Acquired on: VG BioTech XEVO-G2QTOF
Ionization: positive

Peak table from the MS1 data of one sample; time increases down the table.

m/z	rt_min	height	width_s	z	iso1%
760.291	3.62	3.6e2	5	-	-
889.245	3.62	2.2e2	4	1	67
155.106	3.62	2.2e2	13	-	-
551.278	3.62	1.9e2	4	-	-
499.150	3.62	1.8e2	7	-	-
499.189	3.62	1.7e2	6	-	-
627.158	3.62	1.7e2	8	-	-
373.134	3.62	1.4e2	7	-	-
123.115	3.62	1.2e2	10	-	-
369.129	3.63	3.5e2	4	-	-
409.126	3.63	2.7e2	8	-	-
725.253	3.64	3.6e2	5	-	-
648.209	3.64	2.6e2	7	1	52
130.967	3.64	2.0e2	5	-	-
451.189	3.64	1.5e2	7	-	-
648.224	3.65	4.5e2	4	-	-
139.038	3.65	3.0e2	7	-	-
449.116	3.65	2.7e2	9	-	-
356.104	3.65	1.2e2	9	-	-
181.084	3.65	1.2e2	11	-	-
665.226	3.68	4.2e2	7	-	-
307.128	3.68	2.5e2	4	-	-
523.175	3.68	1.3e2	4	-	-
370.126	3.68	1.2e2	10	-	-
694.223	3.69	4.6e2	7	-	-
675.237	3.69	1.7e2	8	-	-
451.243	3.69	1.4e2	4	-	-
499.140	3.70	2.9e2	12	-	-
208.141	3.70	2.8e2	5	-	-
455.138	3.70	1.8e2	6	-	-
173.017	3.70	1.4e2	5	-	-
131.049	3.70	1.3e2	7	-	-
171.020	3.72	3.1e2	8	-	-
689.230	3.73	3.5e2	11	-	-
147.118	3.73	3.1e2	14	-	-
706.239	3.73	2.5e2	10	-	-
375.063	3.73	2.4e2	8	-	-
404.234	3.73	2.2e2	8	-	-
449.105	3.75	4.3e2	8	-	-
293.109	3.75	2.0e2	11	-	-
629.148	3.75	1.7e2	9	-	-
130.963	3.75	1.3e2	19	-	-
97.027	3.75	1.2e2	8	-	-
523.195	3.77	4.4e2	11	-	-
153.091	3.77	3.2e2	4	-	-
263.148	3.77	3.2e2	5	-	-
145.050	3.77	2.8e2	9	-	-
401.148	3.77	2.4e2	11	-	-
85.028	3.77	1.6e2	11	-	-
707.257	3.77	1.3e2	9	-	-
654.261	3.81	1.7e2	9	-	-
645.182	3.83	3.0e2	6	-	-
685.259	3.83	1.7e2	15	-	-
227.117	3.85	3.1e2	4	-	-
855.325	3.85	2.1e2	8	-	-
602.240	3.85	2.1e2	11	-	-
241.142	3.85	1.4e2	16	-	-
499.158	3.85	1.3e2	11	-	-
533.201	3.87	3.4e2	9	-	-
666.224	3.87	2.1e2	12	-	-
625.274	3.87	2.1e2	12	-	-
604.255	3.89	4.5e2	7	-	-
139.110	3.89	2.5e2	12	-	-
179.144	3.89	2.4e2	10	-	-
164.070	3.90	3.2e2	5	-	-
627.172	3.94	4.6e2	11	-	-
315.148	3.96	4.1e2	8	-	-
499.141	3.96	2.9e2	12	-	-
622.255	3.96	2.9e2	9	-	-
123.080	3.96	1.9e2	8	-	-
131.049	3.96	1.3e2	19	-	-
579.214	3.98	2.6e2	8	-	-
343.089	3.98	2.5e2	4	-	-
401.156	3.98	2.5e2	8	-	-
173.129	3.98	2.1e2	7	-	-
130.967	3.98	2.0e2	14	-	-
181.119	3.98	1.6e2	8	-	-
163.073	3.98	1.5e2	12	-	-
167.105	3.99	1.5e2	8	-	-
355.102	4.01	4.1e2	6	-	-
481.140	4.01	2.5e2	7	-	-
149.096	4.01	2.0e2	4	-	-
650.203	4.01	2.0e2	6	-	-
579.183	4.01	1.5e2	14	-	-
154.988	4.01	1.4e2	15	-	-
163.148	4.02	3.7e2	12	-	-
549.259	4.02	2.7e2	9	-	-
636.229	4.02	2.5e2	6	-	-
516.186	4.02	1.9e2	5	-	-
447.178	4.02	1.3e2	8	-	-
205.119	4.06	1.6e2	8	-	-
441.153	4.06	1.5e2	7	-	-
492.170	4.06	1.4e2	8	-	-
427.175	4.08	3.7e2	6	-	-
175.148	4.08	3.0e2	14	-	-
241.144	4.08	2.5e2	11	-	-
135.117	4.09	1.9e2	10	-	-
173.134	4.12	4.1e2	13	-	-
193.155	4.12	3.4e2	8	-	-
899.224	4.12	2.0e2	7	-	-
